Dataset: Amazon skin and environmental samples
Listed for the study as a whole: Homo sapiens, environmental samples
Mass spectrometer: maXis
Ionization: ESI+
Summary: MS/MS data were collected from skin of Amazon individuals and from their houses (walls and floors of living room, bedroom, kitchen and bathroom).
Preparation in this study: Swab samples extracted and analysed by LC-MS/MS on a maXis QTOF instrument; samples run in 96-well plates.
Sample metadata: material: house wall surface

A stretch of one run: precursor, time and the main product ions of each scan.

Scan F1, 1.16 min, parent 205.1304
                 m/z    RelativeIntensity
-----------------------------------------
              97.093                  238
             103.020                  219
             109.100                  234
             119.039                  226
             124.086                  211
             127.049                  254
             137.021                  250
             141.093                  215
             144.031                  242
             145.014                  234
             146.059                  277
             150.029                  215
             150.065                  328
             151.076                  496
             153.093                  230
             161.101                  219
             162.086                  234
             167.000                  230
             169.086                  222
             170.113                  316
             173.074                  234
             175.075                  222
             180.995                  226
             182.034                  246
             182.069                  226
             183.039                  222
             184.081                  328
             186.101                  300
             188.074                  293
             189.078                  246
             193.082                  242
             194.055                  258
             200.990                  234
             202.062                  258
             202.107                  230
             205.130                  999

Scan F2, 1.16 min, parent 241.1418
                 m/z    RelativeIntensity
-----------------------------------------
              85.061                  321
              95.089                  270
              96.079                  347
              97.028                  275
              99.046                  775
             109.063                  550
             123.116                  428
             125.097                  336
             137.095                  306
             143.107                  275
             149.095                  275
             155.037                  290
             165.092                  474
             168.109                  326
             171.037                  321
             177.059                  306
             181.075                  321
             183.990                  306
             186.075                  438
             191.084                  347
             199.060                  352
             205.194                  296
             212.027                  285
             215.031                  301
             217.017                  362
             218.024                  296
             220.074                  341
             222.083                  362
             223.071                  387
             223.130                  301
             224.107                  326
             230.056                  423
             231.079                  311
             233.068                  311
             239.237                  285
             241.145                  999

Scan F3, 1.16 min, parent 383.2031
                 m/z    RelativeIntensity
-----------------------------------------
             125.023                  205
             159.048                  216
             172.959                  212
             175.017                  202
             178.086                  244
             179.040                  251
             183.099                  992
             184.101                  198
             185.073                  212
             197.074                  216
             199.093                  292
             203.052                  233
             207.059                  209
             207.135                  202
             209.078                  258
             213.114                  219
             219.070                  212
             223.095                  999
             225.042                  219
             225.108                  839
             226.110                  202
             231.052                  271
             233.051                  233
             241.082                  233
             243.074                  355
             251.020                  212
             253.100                  205
             254.101                  219
             261.082                  240
             263.025                  251
             277.092                  223
             292.013                  202
             299.102                  202
             301.130                  219
             311.109                  240
             361.252                  219

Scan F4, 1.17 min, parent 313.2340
                 m/z    RelativeIntensity
-----------------------------------------
             117.009                  204
             127.074                  208
             137.128                  217
             139.086                  285
             140.004                  204
             167.105                  243
             169.051                  234
             173.076                  188
             174.074                  256
             179.088                  201
             181.046                  214
             183.098                  999
             184.103                  276
             191.021                  195
             200.120                  195
             209.062                  188
             211.052                  237
             215.060                  234
             223.052                  221
             224.080                  402
             229.047                  211
             233.065                  191
             233.118                  191
             239.053                  201
             241.126                  204
             248.074                  246
             261.082                  224
             267.094                  188
             277.174                  221
             281.060                  227
             289.098                  292
             293.081                  243
             293.139                  201
             301.103                  208
             311.197                  221
             313.233                  947

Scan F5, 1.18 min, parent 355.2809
                 m/z    RelativeIntensity
-----------------------------------------
             109.027                  131
             132.993                  138
             139.037                  147
             146.057                  129
             157.082                  209
             165.059                  156
             166.074                  138
             181.017                  120
             183.099                  547
             183.144                  120
             187.077                  125
             194.097                  160
             195.096                  122
             197.077                  167
             199.093                  205
             200.038                  145
             203.058                  154
             206.023                  165
             211.095                  254
             216.064                  156
             220.069                  136
             223.089                  176
             238.104                  187
             243.146                  140
             245.065                  271
             254.998                  140
             263.003                  125
             268.082                  142
             271.088                  151
             283.151                  129
             284.148                  122
             288.086                  140
             294.185                  160
             321.111                  142
             332.123                  147
             355.282                  999

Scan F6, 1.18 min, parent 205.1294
                 m/z    RelativeIntensity
-----------------------------------------
              79.051                  253
              85.028                  249
              97.065                  292
             100.047                  257
             100.083                  366
             119.087                  270
             123.079                  227
             129.090                  266
             143.040                  231
             145.028                  240
             145.052                  227
             151.029                  384
             153.062                  223
             163.004                  283
             166.076                  297
             169.084                  480
             170.126                  209
             171.050                  266
             174.071                  275
             175.085                  201
             179.037                  297
             184.076                  262
             184.099                  244
             185.008                  244
             185.029                  262
             186.037                  292
             186.085                  218
             187.025                  249
             187.098                  275
             188.070                  249
             189.048                  209
             191.076                  244
             197.069                  244
             201.111                  297
             205.130                  999

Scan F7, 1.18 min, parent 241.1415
                 m/z    RelativeIntensity
-----------------------------------------
              85.063                  503
              87.044                  371
             108.085                  364
             119.089                  628
             121.061                  397
             123.080                  622
             138.098                  390
             141.020                  384
             143.105                  410
             147.118                  774
             159.118                  529
             165.093                  377
             174.032                  371
             175.041                  443
             179.000                  463
             179.048                  450
             179.086                  430
             180.068                  470
             181.087                  397
             183.077                  417
             183.102                  999
             188.040                  390
             195.923                  390
             200.065                  490
             208.086                  377
             213.065                  423
             217.069                  423
             220.010                  450
             221.069                  430
             222.046                  430
             223.063                  403
             223.102                  516
             223.131                  417
             233.118                  516
             239.083                  371
             241.143                  807

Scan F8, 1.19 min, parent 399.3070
                 m/z    RelativeIntensity
-----------------------------------------
             143.108                  416
             179.067                  293
             182.091                  258
             183.099                  539
             186.094                  329
             197.049                  226
             197.080                  309
             200.041                  262
             202.096                  222
             209.071                  424
             211.093                  349
             212.100                  285
             215.060                  305
             221.103                  230
             223.090                  373
             237.105                  420
             239.089                  380
             239.125                  321
             240.087                  337
             241.079                  234
             242.034                  238
             245.068                  258
             259.078                  250
             271.069                  262
             272.068                  246
             285.107                  274
             285.178                  226
             293.095                  246
             303.075                  266
             335.657                  258
             355.154                  254
             356.171                  234
             358.103                  293
             392.289                  254
             397.282                  408
             399.305                  999

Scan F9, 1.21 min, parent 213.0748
                 m/z    RelativeIntensity
-----------------------------------------
              99.081                  385
             106.051                  379
             112.999                  379
             117.039                  509
             119.087                  431
             120.043                  594
             123.083                  424
             126.982                  385
             133.032                  359
             148.027                  385
             149.073                  470
             151.078                  372
             153.031                  359
             153.091                  999
             163.075                  359
             165.061                  477
             168.073                  418
             169.080                  366
             173.082                  379
             173.995                  372
             177.097                  464
             178.039                  457
             181.049                  379
             183.063                  398
             184.103                  477
             192.097                  621
             195.102                  522
             195.130                  803
             197.115                  490
             200.049                  392
             200.073                  496
             200.097                  647
             201.136                  424
             202.054                  385
             205.106                  385
             213.073                  451

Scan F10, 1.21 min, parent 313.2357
                 m/z    RelativeIntensity
-----------------------------------------
              91.054                  216
              94.067                  155
             123.083                  155
             153.051                  150
             157.080                  145
             177.143                  171
             181.054                  183
             181.088                  373
             182.037                  150
             183.100                  356
             188.087                  148
             192.116                  148
             199.036                  218
             201.100                  164
             208.031                  155
             211.070                  150
             215.063                  164
             215.127                  171
             216.998                  197
             217.078                  284
             228.157                  145
             233.096                  185
             233.188                  171
             243.109                  199
             248.106                  157
             251.045                  166
             265.038                  157
             279.061                  183
             285.091                  157
             293.102                  150
             295.135                  160
             297.135                  197
             301.196                  164
             303.121                  162
             311.281                  181
             313.236                  999

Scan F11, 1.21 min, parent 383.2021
                 m/z    RelativeIntensity
-----------------------------------------
             113.071                  157
             120.992                  165
             123.083                  168
             123.127                  181
             145.117                  155
             151.036                  163
             161.020                  157
             167.069                  186
             178.979                  160
             179.024                  155
             181.084                  235
             183.042                  175
             183.101                  999
             184.106                  361
             197.074                  222
             201.091                  155
             210.035                  163
             211.093                  168
             212.091                  181
             213.082                  181
             215.066                  217
             216.980                  168
             217.144                  155
             221.077                  305
             223.093                  707
             224.097                  237
             225.110                  586
             230.125                  165
             236.050                  165
             253.099                  170
             283.070                  165
             310.195                  196
             321.090                  157
             331.214                  170
             360.160                  163
             383.204                  256

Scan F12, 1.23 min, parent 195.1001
                 m/z    RelativeIntensity
-----------------------------------------
             108.089                  215
             115.968                  240
             124.027                  318
             124.115                  206
             125.038                  309
             125.063                  245
             125.094                  436
             136.077                  279
             136.115                  264
             137.054                  240
             137.133                  358
             138.060                  304
             144.070                  362
             146.069                  309
             149.094                  318
             151.031                  206
             153.058                  333
             155.070                  260
             155.967                  215
             157.029                  392
             163.062                  274
             174.093                  460
             175.067                  225
             176.056                  284
             176.105                  235
             176.126                  299
             177.092                  206
             179.022                  284
             179.069                  225
             179.101                  269
             182.086                  279
             183.077                  255
             184.090                  196
             185.043                  260
             187.074                  269
             195.102                  999

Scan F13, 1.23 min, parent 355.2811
                 m/z    RelativeIntensity
-----------------------------------------
             125.092                  115
             142.056                   95
             165.020                  113
             167.970                   95
             172.055                  101
             179.014                   97
             180.103                  106
             181.083                  122
             182.072                  111
             183.098                  392
             194.047                  117
             195.127                   93
             196.110                   99
             197.108                   93
             199.027                  106
             203.081                  142
             211.076                   93
             227.057                  104
             228.076                  119
             231.104                  149
             244.093                  102
             245.053                  111
             255.100                  106
             272.117                   95
             273.027                  104
             274.059                  124
             283.167                  115
             291.148                  104
             296.152                  110
             296.180                  106
             314.076                  108
             321.172                  106
             333.244                   97
             337.145                  102
             347.140                  110
             355.281                  999

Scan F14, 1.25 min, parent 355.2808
                 m/z    RelativeIntensity
-----------------------------------------
             127.040                  221
             135.119                  142
             152.066                  176
             159.068                  145
             180.090                  164
             181.081                  161
             183.031                  145
             183.099                  517
             183.998                  140
             189.070                  199
             189.132                  150
             195.062                  157
             195.102                  166
             197.078                  242
             198.078                  154
             202.065                  159
             219.097                  150
             223.097                  145
             241.140                  171
             247.102                  147
             253.116                  145
             255.157                  147
             263.138                  142
             264.090                  147
             270.114                  159
             272.065                  147
             277.079                  154
             284.215                  178
             295.188                  161
             334.115                  161
             335.097                  145
             338.157                  147
             339.119                  237
             342.106                  147
             345.109                  147
             355.282                  999

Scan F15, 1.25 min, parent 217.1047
                 m/z    RelativeIntensity
-----------------------------------------
              95.082                  306
              99.046                  322
             109.038                  306
             115.034                  328
             123.081                  349
             132.050                  478
             136.025                  398
             139.077                  344
             139.109                  333
             143.067                  328
             143.107                  295
             144.072                  365
             149.071                  295
             152.108                  333
             154.120                  295
             157.096                  306
             161.050                  392
             162.005                  311
             165.069                  419
             174.082                  301
             175.044                  311
             176.042                  392
             177.096                  344
             180.071                  295
             181.081                  301
             189.048                  317
             193.076                  338
             198.070                  295
             199.033                  290
             199.134                  446
             201.117                  408
             204.097                  376
             205.989                  317
             206.049                  349
             214.088                  376
             217.107                  999

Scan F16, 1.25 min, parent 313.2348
                 m/z    RelativeIntensity
-----------------------------------------
             127.157                  390
             136.073                  300
             137.094                  285
             145.052                  355
             149.032                  390
             149.061                  300
             151.119                  345
             158.104                  295
             163.098                  340
             179.075                  335
             183.098                  589
             201.025                  320
             209.110                  430
             211.099                  295
             216.143                  335
             227.096                  295
             229.029                  315
             233.126                  330
             235.098                  305
             238.116                  305
             243.102                  310
             246.125                  325
             255.144                  310
             259.991                  320
             263.080                  290
             265.184                  340
             267.103                  295
             267.138                  305
             279.024                  360
             281.114                  300
             282.031                  315
             284.055                  385
             285.071                  320
             285.182                  305
             308.157                  295
             313.234                  999

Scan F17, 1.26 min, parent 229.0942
                 m/z    RelativeIntensity
-----------------------------------------
              87.046                  226
             100.022                  230
             109.063                  423
             113.064                  260
             121.067                  222
             133.102                  367
             134.111                  350
             139.077                  286
             143.105                  282
             144.997                  299
             153.091                  371
             156.059                  256
             161.045                  265
             165.030                  248
             165.081                  286
             169.121                  256
             172.081                  256
             172.107                  295
             173.105                  324
             175.075                  243
             175.120                  265
             183.115                  354
             193.096                  478
             193.159                  235
             198.069                  333
             199.131                  235
             201.040                  239
             203.062                  252
             206.092                  230
             209.071                  252
             213.088                  295
             217.156                  248
             219.067                  273
             220.119                  295
             221.105                  278
             229.097                  999

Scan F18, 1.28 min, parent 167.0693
                 m/z    RelativeIntensity
-----------------------------------------
              79.051                  162
             105.068                  204
             106.047                  194
             109.040                  235
             109.064                  204
             110.014                  218
             120.041                  194
             121.023                  232
             123.082                  225
             124.047                  235
             124.089                  149
             125.093                  180
             125.981                  408
             126.955                  221
             132.025                  197
             138.126                  283
             139.978                  200
             142.993                  142
             143.997                  225
             144.961                  211
             144.996                  180
             145.047                  225
             147.056                  197
             148.056                  190
             148.982                  207
             149.023                  304
             149.096                  131
             149.115                  142
             149.964                  256
             150.096                  190
             151.095                  162
             153.029                  501
             155.015                  190
             155.047                  245
             167.068                  999

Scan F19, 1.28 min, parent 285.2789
                 m/z    RelativeIntensity
-----------------------------------------
             103.079                  630
             114.088                  912
             115.052                  592
             119.052                  727
             119.087                  601
             120.058                  757
             125.094                  689
             129.054                  669
             134.091                  999
             139.041                  960
             155.112                  727
             166.133                  640
             167.113                  553
             170.079                  650
             176.073                  669
             187.104                  660
             191.065                  553
             200.080                  611
             203.038                  553
             206.069                  650
             210.090                  582
             213.091                  573
             217.035                  660
             220.054                  630
             227.096                  563
             229.086                  640
             229.131                  718
             241.073                  727
             245.068                  805
             249.115                  563
             253.189                  747
             259.142                  582
             265.247                  630
             267.163                  573
             272.186                  601
             285.282                  873

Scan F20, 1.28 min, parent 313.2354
                 m/z    RelativeIntensity
-----------------------------------------
              84.083                  271
             107.027                  299
             113.064                  315
             125.096                  220
             142.075                  240
             147.116                  244
             149.022                  322
             151.075                  216
             152.044                  224
             153.090                  268
             155.067                  260
             156.084                  268
             165.061                  287
             178.083                  311
             181.077                  311
             183.101                  904
             183.131                  205
             184.103                  362
             192.070                  244
             194.094                  236
             198.103                  248
             199.097                  224
             205.091                  244
             215.090                  205
             224.110                  236
             242.136                  291
             243.034                  224
             246.072                  236
             249.081                  429
             250.086                  303
             255.084                  268
             286.104                  224
             288.090                  205
             297.153                  358
             311.260                  362
             313.235                  999

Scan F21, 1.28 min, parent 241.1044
                 m/z    RelativeIntensity
-----------------------------------------
              85.098                  740
              97.063                  691
             114.092                  999
             119.087                  547
             125.096                  653
             133.082                  615
             136.926                  519
             157.089                  615
             161.131                  595
             162.074                  740
             168.032                  807
             172.071                  672
             177.022                  749
             180.084                  682
             183.020                  615
             184.003                  615
             185.013                  644
             187.109                  557
             196.988                  634
             197.072                  644
             202.079                  547
             205.123                  538
             210.084                  576
             212.094                  653
             213.109                  653
             217.055                  576
             217.126                  653
             219.071                  586
             219.097                  711
             222.091                  576
             223.146                  595
             223.185                  557
             225.078                  980
             229.134                  605
             231.125                  797
             241.103                  893

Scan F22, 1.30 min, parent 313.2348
                 m/z    RelativeIntensity
-----------------------------------------
              85.103                  263
              91.058                  313
             123.123                  380
             143.105                  280
             149.022                  255
             155.107                  293
             164.046                  280
             165.094                  268
             166.089                  242
             171.092                  280
             174.111                  284
             181.087                  247
             183.062                  293
             183.100                  393
             185.081                  293
             187.063                  255
             190.963                  326
             193.082                  263
             198.091                  259
             200.067                  305
             201.012                  272
             201.116                  234
             209.016                  242
             209.115                  263
             212.172                  259
             220.092                  276
             225.102                  242
             245.060                  268
             260.080                  242
             265.171                  255
             276.224                  289
             286.156                  385
             294.160                  301
             311.144                  242
             311.210                  293
             313.234                  999

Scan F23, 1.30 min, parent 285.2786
                 m/z    RelativeIntensity
-----------------------------------------
              82.074                  391
              83.085                  380
              99.081                  365
             109.063                  349
             111.080                  317
             116.105                  455
             118.052                  349
             120.039                  365
             122.064                  365
             151.074                  338
             155.068                  344
             157.090                  407
             161.098                  333
             168.143                  328
             171.081                  360
             181.051                  433
             185.064                  418
             186.104                  312
             195.106                  344
             196.115                  333
             197.119                  375
             198.077                  349
             204.071                  370
             207.075                  412
             209.116                  550
             213.097                  322
             217.074                  317
             221.105                  328
             227.072                  465
             236.102                  333
             239.074                  317
             261.027                  322
             271.128                  455
             274.961                  333
             279.041                  380
             285.276                  999

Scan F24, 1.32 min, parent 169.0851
                 m/z    RelativeIntensity
-----------------------------------------
              83.049                  397
              84.085                  345
              93.021                  456
              93.034                  345
              95.084                  397
              98.963                  397
              99.024                  507
             105.071                  397
             109.064                  852
             110.006                  859
             118.045                  485
             123.046                  544
             123.081                  874
             124.084                  507
             128.018                  433
             129.033                  573
             129.058                  470
             130.981                  345
             136.018                  536
             136.036                  448
             141.050                  757
             147.053                  617
             151.077                  581
             151.107                  338
             152.093                  353
             153.061                  419
             153.098                  397
             154.049                  456
             155.010                  426
             155.062                  485
             156.022                  456
             158.057                  448
             159.063                  492
             165.094                  353
             166.023                  522
             169.083                  999

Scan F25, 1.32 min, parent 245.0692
                 m/z    RelativeIntensity
-----------------------------------------
              99.046                  496
             107.054                  536
             111.080                  536
             123.046                  479
             131.072                  520
             141.095                  455
             151.117                  520
             153.085                  496
             158.092                  560
             162.086                  496
             164.079                  520
             167.082                  512
             167.108                  487
             170.079                  520
             172.097                  496
             180.052                  544
             181.070                  796
             185.078                  503
             187.101                  723
             189.031                  463
             199.063                  479
             203.018                  536
             205.077                  463
             205.103                  552
             205.130                  999
             206.172                  568
             209.121                  479
             212.114                  593
             213.077                  520
             214.123                  552
             226.066                  585
             227.098                  951
             229.056                  674
             235.007                  723
             235.092                  577
             241.095                  536

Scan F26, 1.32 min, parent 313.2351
                 m/z    RelativeIntensity
-----------------------------------------
              90.061                  160
              95.057                  171
              99.043                  152
             114.091                  160
             123.080                  144
             130.156                  171
             147.056                  171
             149.022                  168
             149.049                  206
             167.059                  176
             172.094                  241
             179.069                  179
             181.027                  149
             181.051                  160
             183.056                  152
             183.100                  612
             186.102                  179
             199.095                  336
             220.128                  152
             222.011                  152
             224.125                  146
             226.111                  173
             242.019                  152
             242.099                  168
             244.049                  146
             247.083                  154
             252.121                  179
             257.031                  152
             261.040                  146
             261.123                  154
             272.101                  217
             295.181                  149
             296.188                  149
             299.116                  160
             311.218                  149
             313.236                  999

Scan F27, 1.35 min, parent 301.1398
                 m/z    RelativeIntensity
-----------------------------------------
             110.108                  217
             114.091                  186
             137.058                  339
             140.065                  217
             141.171                  199
             143.103                  263
             151.112                  171
             153.054                  177
             172.094                  211
             181.092                  171
             183.104                  171
             184.103                  174
             187.030                  183
             191.076                  171
             199.066                  360
             201.994                  192
             203.078                  174
             205.131                  205
             220.116                  266
             222.082                  171
             222.108                  177
             225.051                  247
             229.098                  186
             231.140                  174
             233.127                  183
             236.087                  180
             239.090                  205
             246.090                  180
             247.084                  183
             249.150                  174
             275.133                  214
             279.131                  220
             291.117                  183
             299.142                  364
             299.260                  195
             301.144                  999

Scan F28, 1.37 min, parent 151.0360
                 m/z    RelativeIntensity
-----------------------------------------
              83.087                  246
              84.959                  141
              92.002                  243
              97.992                  206
              98.975                  138
             108.048                  163
             109.104                  206
             110.008                  528
             111.009                  221
             113.026                  174
             122.031                  166
             123.090                  199
             128.018                  999
             129.019                  181
             130.047                  235
             131.053                  188
             132.003                  264
             133.077                  152
             139.059                  521
             140.991                  145
             146.034                  163
             148.037                  214
             151.036                  174

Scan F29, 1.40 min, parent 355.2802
                 m/z    RelativeIntensity
-----------------------------------------
             114.094                  253
             135.078                  210
             149.030                  206
             155.109                  243
             169.049                  210
             180.051                  224
             181.046                  275
             181.080                  348
             183.047                  203
             183.099                  760
             184.100                  380
             188.089                  286
             193.126                  203
             195.063                  456
             195.101                  217
             197.078                  398
             197.109                  217
             202.048                  206
             209.074                  228
             210.040                  232
             218.059                  261
             236.044                  235
             238.046                  282
             238.076                  232
             239.059                  224
             264.097                  243
             270.147                  257
             281.080                  246
             289.218                  271
             327.056                  275
             333.098                  239
             337.240                  224
             338.186                  221
             339.174                  228
             353.177                  376
             355.283                  999

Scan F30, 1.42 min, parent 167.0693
                 m/z    RelativeIntensity
-----------------------------------------
              81.034                  297
              84.958                  890
              95.084                  266
              97.992                  430
              98.959                  478
             105.040                  400
             109.067                  587
             110.005                  254
             120.056                  478
             121.100                  369
             124.047                  333
             124.087                  363
             125.056                  351
             125.096                  388
             128.024                  448
             130.965                  272
             132.034                  351
             136.038                  291
             143.050                  291
             143.994                  569
             144.024                  327
             144.964                  303
             144.980                  285
             145.058                  618
             146.038                  333
             148.029                  424
             148.118                  297
             149.022                  279
             149.055                  333
             149.968                  279
             153.068                  315
             154.017                  279
             157.069                  472
             158.059                  333
             161.035                  345
             167.068                  999

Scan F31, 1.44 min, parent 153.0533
                 m/z    RelativeIntensity
-----------------------------------------
              93.034                  119
             106.065                  154
             107.079                  114
             109.071                  147
             112.008                  122
             112.050                  157
             113.969                  142
             114.047                  144
             117.933                  104
             119.082                  129
             119.836                   42
             121.023                  159
             125.059                  137
             125.096                   85
             126.063                  144
             129.020                   72
             130.020                  166
             139.041                   82
             143.055                   99
             143.098                   77
             145.016                   85
             146.019                  132
             146.998                  119
             147.029                  134
             147.068                  137
             149.054                  102
             153.053                  999

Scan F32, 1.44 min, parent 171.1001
                 m/z    RelativeIntensity
-----------------------------------------
              95.033                  320
              95.084                  519
              97.101                  320
              99.077                  238
             107.050                  228
             107.084                  257
             110.055                  301
             111.008                  427
             111.042                  213
             117.071                  359
             120.023                  344
             121.034                  281
             125.065                  301
             125.096                  524
             132.050                  276
             137.030                  344
             137.056                  223
             142.037                  252
             143.110                  320
             145.019                  209
             145.035                  291
             148.072                  310
             151.068                  330
             152.073                  233
             153.091                  432
             154.056                  223
             155.109                  233
             156.009                  252
             159.068                  354
             160.037                  320
             163.037                  209
             163.099                  437
             169.010                  301
             171.099                  999

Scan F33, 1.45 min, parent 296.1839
                 m/z    RelativeIntensity
-----------------------------------------
             109.063                  130
             125.098                  156
             136.078                  198
             146.035                  146
             149.026                  239
             149.119                  128
             156.031                  116
             158.072                  120
             166.088                  144
             167.066                  149
             173.988                  163
             175.062                  128
             180.100                  231
             182.082                  123
             183.099                  999
             187.025                  128
             187.085                  151
             189.072                  137
             189.097                  177
             197.046                  128
             205.022                  120
             215.116                  154
             219.076                  180
             225.036                  118
             227.102                  151
             227.137                  139
             230.119                  149
             252.130                  130
             257.251                  137
             261.191                  132
             261.258                  151
             268.102                  149
             273.033                  118
             277.171                  116
             278.062                  161
             279.234                  128

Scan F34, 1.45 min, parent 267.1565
                 m/z    RelativeIntensity
-----------------------------------------
             109.025                   72
             122.986                   74
             123.080                  114
             125.057                   99
             137.074                   72
             142.095                   73
             143.104                  195
             161.108                   81
             161.135                   79
             171.092                   72
             172.097                  162
             175.043                   74
             180.060                   79
             180.093                  142
             182.071                   73
             184.049                   79
             185.136                   73
             191.147                   78
             193.134                   71
             198.103                   90
             200.089                   97
             202.076                   76
             209.056                   71
             211.090                   73
             211.111                   74
             215.054                   98
             217.076                   83
             227.062                   77
             228.070                   71
             231.184                   86
             235.171                   72
             249.149                  109
             250.151                  104
             251.159                   92
             251.196                  159
             267.157                  999

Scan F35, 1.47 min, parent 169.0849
                 m/z    RelativeIntensity
-----------------------------------------
              93.034                  197
              95.049                  204
              97.030                  262
             101.050                  231
             109.059                  189
             110.005                  216
             111.046                  174
             116.966                  174
             121.104                  185
             121.974                  228
             123.078                  448
             125.056                  197
             125.987                  185
             127.076                  293
             127.107                  231
             130.036                  243
             133.066                  166
             136.048                  255
             141.056                  224
             141.088                  204
             143.038                  270
             146.076                  204
             149.956                  262
             151.041                  359
             151.074                  174
             151.158                  266
             151.968                  274
             155.030                  293
             157.041                  305
             157.064                  255
             158.050                  243
             159.068                  281
             161.080                  281
             169.084                  999

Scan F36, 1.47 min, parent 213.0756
                 m/z    RelativeIntensity
-----------------------------------------
              85.107                  339
              93.073                  351
             107.052                  315
             125.060                  448
             125.988                  327
             126.025                  520
             133.036                  351
             137.026                  388
             137.053                  327
             139.044                  581
             143.996                  436
             150.064                  351
             151.073                  539
             153.052                  999
             158.019                  327
             165.056                  327
             169.089                  908
             170.107                  424
             177.061                  436
             183.052                  369
             184.075                  406
             185.063                  375
             186.047                  400
             192.097                  509
             193.062                  442
             193.094                  430
             194.093                  345
             195.097                  442
             195.125                  345
             200.046                  388
             200.114                  345
             201.102                  345
             201.867                  327
             202.087                  363
             204.110                  321
             213.078                  612

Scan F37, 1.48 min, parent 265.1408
                 m/z    RelativeIntensity
-----------------------------------------
              86.994                  250
              87.044                  261
             109.069                  315
             118.041                  254
             123.083                  211
             133.087                  234
             135.052                  230
             143.106                  384
             149.063                  207
             167.067                  207
             170.063                  273
             171.092                  258
             172.081                  211
             177.088                  342
             178.055                  230
             178.074                  258
             180.092                  234
             183.109                  319
             185.046                  211
             189.018                  246
             193.079                  261
             194.079                  265
             200.089                  357
             201.100                  215
             206.163                  223
             209.050                  296
             225.099                  246
             231.176                  238
             234.129                  330
             235.067                  265
             238.094                  223
             244.151                  238
             247.130                  238
             247.226                  234
             257.008                  246
             265.143                  999

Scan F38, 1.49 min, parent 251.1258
                 m/z    RelativeIntensity
-----------------------------------------
              87.042                  254
             117.071                  213
             125.097                  405
             127.085                  319
             143.074                  201
             153.095                  279
             154.093                  311
             155.064                  221
             163.100                  282
             169.082                  385
             175.080                  197
             177.043                  369
             180.083                  221
             181.054                  274
             181.060                  213
             181.071                  397
             181.091                  209
             182.093                  274
             183.009                  233
             184.011                  266
             185.100                  225
             187.104                  279
             193.950                  299
             196.082                  217
             201.091                  287
             203.095                  303
             203.968                  205
             204.048                  213
             210.095                  225
             212.077                  197
             216.006                  209
             219.079                  237
             235.059                  266
             239.102                  336
             249.140                  217
             251.123                  999

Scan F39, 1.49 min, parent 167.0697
                 m/z    RelativeIntensity
-----------------------------------------
              84.960                  417
              97.030                  553
              99.004                  266
             106.075                  273
             107.046                  446
             109.046                  345
             109.065                  360
             110.074                  345
             112.014                  431
             115.002                  338
             120.082                  352
             123.081                  827
             124.049                  360
             125.058                  295
             125.076                  338
             125.987                  999
             126.052                  561
             136.020                  395
             139.074                  467
             143.992                  381
             145.065                  410
             146.067                  417
             148.080                  381
             149.025                  453
             149.050                  489
             149.965                  316
             153.031                  489
             155.045                  539
             155.099                  381
             156.989                  539
             157.031                  496
             162.008                  280
             167.071                  755

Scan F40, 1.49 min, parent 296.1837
                 m/z    RelativeIntensity
-----------------------------------------
             107.091                  150
             114.094                  150
             133.052                  181
             135.066                  183
             149.061                  150
             153.127                  154
             163.116                  183
             173.066                  150
             179.064                  135
             182.085                  152
             183.036                  138
             183.071                  140
             183.098                  999
             184.102                  425
             187.028                  145
             187.087                  142
             195.103                  164
             196.993                  142
             199.066                  188
             208.080                  171
             212.059                  150
             214.052                  152
             215.002                  152
             215.037                  135
             215.092                  176
             219.176                  154
             229.026                  159
             248.043                  157
             249.090                  135
             253.072                  157
             257.245                  135
             274.042                  152
             275.050                  140
             279.233                  150
             285.171                  157
             294.290                  154
